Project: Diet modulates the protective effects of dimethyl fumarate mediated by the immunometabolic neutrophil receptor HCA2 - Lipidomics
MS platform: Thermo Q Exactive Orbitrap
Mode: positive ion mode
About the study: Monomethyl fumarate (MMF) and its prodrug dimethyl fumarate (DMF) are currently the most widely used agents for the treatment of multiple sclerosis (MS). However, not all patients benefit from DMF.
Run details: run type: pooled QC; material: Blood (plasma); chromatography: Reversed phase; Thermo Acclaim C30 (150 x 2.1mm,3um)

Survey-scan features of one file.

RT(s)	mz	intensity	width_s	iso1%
1135	1034.790	5.9e5	10	55
1135	1020.797	5.2e5	10	60
1135	984.775	5.2e5	10	67
1135	1923.446	3.0e5	8	76
1135	1721.369	3.0e5	10	-
1135	983.779	2.9e5	10	-
1135	1033.794	2.6e5	10	-
1135	1042.784	2.6e5	8	-
1135	909.693	2.0e5	26	-
1136	685.551	3.9e5	10	42
1136	444.928	2.4e5	42	-
1136	1156.887	2.2e5	20	76
1136	580.903	2.0e5	39	-
1136	566.888	2.0e5	37	-
1136	716.877	1.9e5	39	-
1138	1568.302	7.7e5	9	128
1138	1746.376	5.2e5	14	117
1138	896.738	4.1e5	17	-
1138	1796.393	2.7e5	8	142
1138	832.712	2.0e5	23	54
1140	519.440	4.8e6	21	37
1140	837.635	3.4e6	12	60
1140	599.502	3.1e6	10	47
1140	799.680	2.3e6	10	52
1140	1620.335	2.0e6	10	100
1140	845.741	7.6e5	10	-
1140	857.732	6.7e5	10	-
1140	889.650	4.4e5	12	52
1140	1697.364	4.3e5	17	-
1140	1595.321	4.3e5	10	65
1140	700.657	2.8e5	12	54
1140	1025.625	2.4e5	8	74
1140	660.664	2.2e5	8	60
1140	1093.612	1.9e5	8	-
1140	1671.348	1.8e5	23	-
1142	858.727	9.3e5	15	52
1142	711.568	6.6e5	10	62
1144	936.764	6.5e5	15	66
1144	941.720	5.5e5	10	-
1146	1350.370	2.5e6	9	124
1146	1216.384	6.0e5	11	119
1148	871.677	3.3e6	26	55
1148	887.651	3.4e5	23	59
1148	2036.546	2.6e5	7	118
1148	1158.899	1.7e5	22	88
1149	989.697	5.4e6	12	71
1149	840.706	4.8e6	10	63
1149	866.722	4.7e6	26	57
1149	726.659	3.1e6	10	44
1149	845.661	3.1e6	10	58
1149	731.614	2.8e6	12	46
1149	752.675	2.1e6	12	49
1149	1010.790	2.0e6	10	68
1149	757.630	1.6e6	12	51
1149	1009.794	1.2e6	10	-
1149	623.502	1.1e6	10	43
1149	960.775	1.1e6	16	55
1149	997.800	1.0e6	12	41
1149	930.752	6.1e5	14	65
1149	509.455	5.9e5	10	36
1149	1772.395	5.0e5	10	113
1149	935.708	4.2e5	18	49
1149	621.486	4.0e5	21	42
1149	1723.381	3.9e5	12	-
1149	861.635	3.4e5	8	55
1149	874.724	3.1e5	7	-
1149	865.688	3.0e5	12	-
1149	854.722	3.0e5	35	-
1149	481.424	2.9e5	10	-
1149	689.584	2.8e5	16	51
1149	535.470	2.6e5	12	49
1149	759.570	2.4e5	32	-
1149	974.622	2.1e5	8	-
1149	1049.755	2.0e5	12	86
1149	1684.354	2.0e5	6	-
1149	702.862	1.8e5	37	-
1149	1822.406	1.8e5	10	134
1149	1245.672	1.7e5	8	-
1149	507.439	1.7e5	12	-
1149	905.742	1.6e5	21	-
1151	939.682	3.2e6	18	-
1151	1874.440	1.5e6	8	131
1151	1018.780	1.3e6	10	82
1151	1924.454	9.1e5	8	149
1151	1825.430	8.9e5	17	-
1151	922.761	8.0e5	14	-
1151	735.567	7.1e5	18	-
1151	1023.738	6.6e5	10	93
1151	916.793	6.1e5	66	63
1151	1041.711	5.2e5	12	86
1151	1132.885	4.4e5	14	69
1151	730.612	4.0e5	17	-
1151	1798.407	3.4e5	14	-
1151	1045.799	2.9e5	12	-
1151	1177.686	2.7e5	8	80
1151	1044.796	2.7e5	12	-
1151	798.730	2.5e5	9	-
1151	1127.670	1.9e5	12	79
1151	671.502	1.8e5	8	-
1151	758.737	1.8e5	9	-
1153	498.900	2.0e5	39	-
1153	512.916	1.9e5	105	-
1153	1848.426	1.9e5	10	128
1153	545.455	1.9e5	37	50
1156	863.650	3.4e5	28	56
1156	923.613	2.2e5	15	-
1156	923.631	1.9e5	12	-
1156	852.853	1.8e5	34	-
1158	897.693	6.9e6	11	61
1158	940.685	2.0e6	18	47
1158	778.690	8.9e5	24	54
1158	889.667	8.7e5	11	63
1158	913.668	7.9e5	11	62
1158	1824.424	7.0e5	15	-
1158	917.720	6.8e5	11	-
1158	783.646	6.7e5	17	59
1158	571.471	5.2e5	16	-
1158	1799.415	4.3e5	14	-
1158	809.661	4.3e5	11	57
1158	736.570	3.5e5	17	-
1158	962.779	3.4e5	21	52
1158	927.720	2.7e5	14	-
1158	687.567	2.6e5	16	64
1158	887.752	2.5e5	13	-
1158	856.722	1.7e5	20	-
1158	911.762	1.6e5	9	-
1160	912.764	8.9e5	20	71
1160	891.706	3.6e5	11	-
1160	685.551	2.3e5	16	46
1160	909.764	2.0e5	13	-
1164	1826.441	7.1e6	12	137
1164	1020.798	5.6e6	12	69
1164	597.486	4.4e6	12	44
1164	847.677	4.1e6	30	57
1164	877.727	3.8e6	19	53
1164	915.682	3.6e6	12	65
1164	1776.423	2.5e6	10	114
1164	1025.754	2.0e6	12	77
1164	1800.424	1.5e6	14	129
1164	936.775	1.5e6	12	51
1164	1850.440	1.4e6	10	154
1164	880.737	1.2e6	19	-
1164	1774.408	9.4e5	20	127
1164	890.779	6.8e5	20	63
1164	969.830	5.4e5	18	-
1164	961.935	4.7e5	10	-
1164	1103.669	4.7e5	16	-
1164	1771.466	4.3e5	10	-
1164	885.693	4.0e5	16	51
1164	1008.688	3.7e5	7	-
1164	835.675	3.2e5	14	-
1164	1901.463	3.2e5	10	137
1164	961.722	2.9e5	10	79
1167	623.502	8.4e6	14	46
1167	986.789	6.2e6	10	50
1167	985.793	4.3e6	10	-
1167	1425.388	3.1e6	10	126
1167	1872.505	3.1e6	10	-
1167	1017.711	2.5e6	11	68
1167	647.501	2.3e6	10	46
1167	1424.387	2.1e6	10	-
1167	1821.488	1.5e6	7	111
1167	1153.685	1.0e6	10	67
1167	882.776	9.9e5	7	59
1167	929.749	8.9e5	14	-
1167	956.765	7.8e5	11	67
1167	1926.474	7.4e5	10	96
1167	1221.671	7.2e5	10	65
1167	804.706	6.7e5	30	53
1167	1036.806	4.4e5	15	-
1167	430.912	3.1e5	39	-
1167	982.785	2.9e5	7	-
1170	1748.395	9.9e5	14	100
1170	1292.402	8.8e5	9	76
1170	1015.714	7.1e5	16	68
1170	1290.663	4.5e5	11	-
1172	999.738	8.4e6	16	74
1172	1672.363	6.2e6	9	117
1172	807.717	1.8e6	11	73
1172	1667.404	1.0e6	9	-
1172	881.741	6.7e5	15	-
1172	595.471	4.3e5	9	-
1173	1622.348	6.2e6	11	119
1173	787.619	4.9e6	9	52
1173	761.604	4.5e6	11	54
1173	1596.333	2.4e6	9	121
1173	1724.391	2.0e6	16	84
1173	749.665	1.6e6	9	47
1173	1617.393	1.5e6	7	94
1173	1722.376	1.3e6	6	80
1173	1512.260	9.4e5	9	-
1173	852.714	9.1e5	9	-
1173	949.594	8.3e5	9	-
1173	657.520	8.3e5	9	-
1173	830.607	7.7e5	11	-
1173	830.722	7.0e5	34	73
1173	886.748	6.9e5	25	-
1173	1536.271	6.3e5	9	116
1173	975.607	5.6e5	11	-
1173	872.748	4.6e5	12	-
1176	493.424	7.0e6	11	32
1176	577.518	3.0e6	11	45
1176	781.702	2.1e6	13	58
1176	813.616	1.7e6	9	-
1176	369.350	1.4e6	13	-
1176	938.778	7.2e5	26	-
1176	604.536	4.0e5	27	-
1178	1648.365	8.5e6	13	110
1178	1674.375	5.3e6	19	105
1178	439.377	4.6e6	11	23
1178	1541.364	3.1e6	11	107
1178	1643.412	1.6e6	13	101
1178	861.694	1.0e6	15	56
1178	711.568	8.5e5	14	64
1178	888.713	4.8e5	29	-
1180	1572.333	6.9e6	10	116
1180	1700.391	6.7e6	22	113
1180	1598.349	6.4e6	13	90
1180	903.743	5.6e6	10	62
1180	932.768	4.6e6	13	75
1180	576.506	4.4e6	13	-
1180	856.737	3.8e6	15	65
1180	924.781	3.6e6	15	-
1180	906.753	3.2e6	10	75
1180	839.652	3.1e6	10	50
1180	801.696	2.9e6	7	-
1180	1721.455	2.1e6	15	77
1180	1750.409	2.1e6	13	115
1180	961.795	2.0e6	13	-
1180	1567.378	1.8e6	12	119
1180	1695.441	1.7e6	10	93
1180	1593.396	1.6e6	12	-
1180	1619.405	1.3e6	17	87
1180	1595.399	1.2e6	7	-
1180	1873.516	1.1e6	10	-
1180	937.724	9.9e5	13	91
1180	1669.419	9.4e5	13	132
1180	911.710	8.7e5	12	61
1180	1043.726	8.1e5	10	48
1180	1129.686	7.9e5	10	95
1180	834.729	6.7e5	13	-
1180	706.612	6.3e5	16	-
1180	775.680	6.1e5	14	-
1183	1726.410	6.1e6	13	123
1183	941.697	5.4e6	13	67
1183	1624.361	4.3e6	19	102
1183	1499.408	2.9e6	11	126
1183	962.790	2.5e6	13	-
1183	1776.424	2.3e6	13	118
1183	1878.473	2.0e6	13	136
1183	813.637	1.9e6	10	54
1183	1823.503	1.6e6	27	77
1183	1746.461	2.6e5	13	-
1186	547.471	8.9e6	21	42
1186	1752.423	5.0e6	13	112
1186	1001.754	3.9e6	29	67
1186	1828.457	3.4e6	16	134
1186	991.714	2.9e6	13	78
1186	1802.442	2.5e6	13	158
1186	1498.407	1.9e6	11	-
1186	863.690	1.7e6	11	-
1186	1012.805	1.7e6	13	54
1186	958.784	1.2e6	29	85
1186	866.672	1.0e6	22	-
1186	1798.490	9.6e5	21	-
1186	1011.810	8.8e5	11	-
1186	1646.428	8.7e5	13	-
1186	545.455	7.4e5	16	-
1189	1778.436	5.4e6	16	110
1189	891.682	3.5e6	25	55
1189	827.711	3.1e6	14	64
1189	1697.453	1.1e6	18	83
1189	1671.439	1.0e6	24	-
1189	1747.470	1.0e6	14	115
1189	1079.671	6.2e5	22	-
1189	886.762	6.1e5	11	-
1189	918.807	4.5e5	44	-
1189	893.799	4.2e5	14	-
1191	1728.424	6.5e6	24	129
1191	1723.468	2.0e6	25	114
1191	621.487	7.5e5	14	49
1194	938.795	7.6e6	11	-
1194	896.678	7.2e6	11	71
1194	937.794	6.5e6	11	-
1194	1105.684	2.1e6	11	56
1194	897.891	1.7e6	14	-
1194	940.794	1.7e6	17	-
1194	785.661	1.6e6	14	77
1194	571.471	1.4e6	14	42
1194	1173.673	1.2e6	11	55
1194	986.701	1.1e6	11	-
1194	887.710	1.0e6	17	-
1194	959.685	9.3e5	11	65
1194	1241.663	8.6e5	11	-
1194	861.736	6.6e5	11	-
1194	1664.394	6.1e5	17	-
1194	507.439	3.3e5	17	-
1194	759.570	2.6e5	25	-
1197	780.707	7.3e6	14	52
1197	882.753	6.1e6	17	49
1197	908.768	5.7e6	27	-
1197	754.690	5.1e6	14	46
1197	806.722	4.6e6	19	61
1197	1749.487	4.5e6	17	114
1197	759.646	1.5e6	14	36
1197	897.654	1.3e6	11	-
1197	1027.773	1.2e6	17	101
1197	914.779	1.2e6	17	-
1197	1639.382	9.7e5	11	-
1197	888.766	8.2e5	14	-
1197	914.727	7.8e5	30	-
1197	682.612	7.6e5	14	-
1197	509.455	7.1e5	14	-
1197	1797.435	6.5e5	11	-
1197	537.487	6.4e5	17	-
1197	1309.647	6.4e5	16	-
1200	853.727	7.7e6	22	64
1200	1825.518	7.1e6	11	101
1200	1799.505	5.8e6	11	123
1200	1774.492	2.7e6	19	-
1200	1849.520	2.6e6	14	123
1200	649.518	2.6e6	27	48
1200	987.812	2.5e6	14	-
1200	920.865	2.4e6	27	-
1200	1875.536	2.2e6	14	132
1200	1773.489	1.5e6	22	-
1200	871.845	1.3e6	19	-
1200	871.669	9.1e5	22	-
1200	944.700	8.6e5	22	-
1200	1440.441	7.2e5	11	84
1200	984.798	6.9e5	19	87
1200	913.777	6.4e5	22	-
1200	1223.687	6.1e5	11	-
1200	1715.414	5.3e5	17	-
1200	698.665	4.8e5	11	-
1200	1741.427	4.6e5	17	-
1202	832.737	6.8e6	22	49
1202	1854.470	5.0e6	11	135
1202	647.502	4.8e6	11	51
1202	967.713	4.7e6	16	85
1202	1880.488	4.5e6	14	145
1202	626.521	3.8e6	27	-
1202	988.808	3.2e6	16	58
1202	942.702	2.5e6	11	-
1202	920.673	2.5e6	14	-
1202	1019.730	1.8e6	16	93
1202	963.795	1.2e6	27	-
1202	811.677	1.2e6	19	70
1202	1906.501	9.9e5	16	120
1202	1767.445	6.6e5	11	-
1202	1156.704	5.9e5	11	-
1202	1036.716	5.1e5	11	-
1205	837.693	1.5e6	16	51
1208	1003.770	8.2e6	11	65
1208	863.709	7.2e6	11	60
1208	889.725	5.0e6	8	-
1208	561.487	1.2e6	16	-
1208	1742.440	1.1e6	11	116
1208	939.740	9.6e5	16	-
1208	587.503	8.4e5	13	-
1208	1716.426	8.1e5	14	135
1210	943.712	5.2e6	24	66
1210	1883.505	2.8e6	16	51
1210	1858.497	2.8e6	24	63
1210	1075.914	1.9e6	13	73
1210	1853.539	1.4e6	22	-
1210	1049.898	1.4e6	22	-
1210	913.723	1.3e6	25	-
1213	934.783	7.6e6	16	63
1213	1653.395	7.5e6	11	-
1213	1801.518	5.8e6	11	138
1213	1647.444	5.2e6	11	127
1213	1827.532	4.8e6	13	114
1213	909.773	4.0e6	27	-
1213	964.811	3.0e6	13	-
1213	963.809	2.9e6	11	-
1213	995.730	2.6e6	19	52
1213	897.699	2.3e6	11	-
1213	1879.560	1.0e6	24	-
1213	966.810	9.1e5	11	-
1213	256.299	7.4e5	13	-
1216	1725.487	7.1e6	14	119
1216	467.408	5.1e6	11	-
1216	960.799	3.6e6	22	52
1219	1024.831	7.6e6	11	75
1219	1751.504	6.8e6	14	119
1219	829.728	5.5e6	14	65
1219	1723.464	2.8e6	19	79
1219	888.776	1.8e6	8	-
1221	863.749	1.6e6	16	-
1221	1854.553	1.4e6	22	-
1224	1777.519	8.4e6	19	124
1224	919.714	6.7e6	13	49
1224	899.715	6.6e6	8	-
1224	1829.550	5.8e6	16	106
1224	971.728	4.3e6	13	-
1224	915.795	2.3e6	14	47
1224	942.814	1.7e6	16	-
1224	961.700	9.6e5	16	-
1227	649.518	6.4e6	16	46
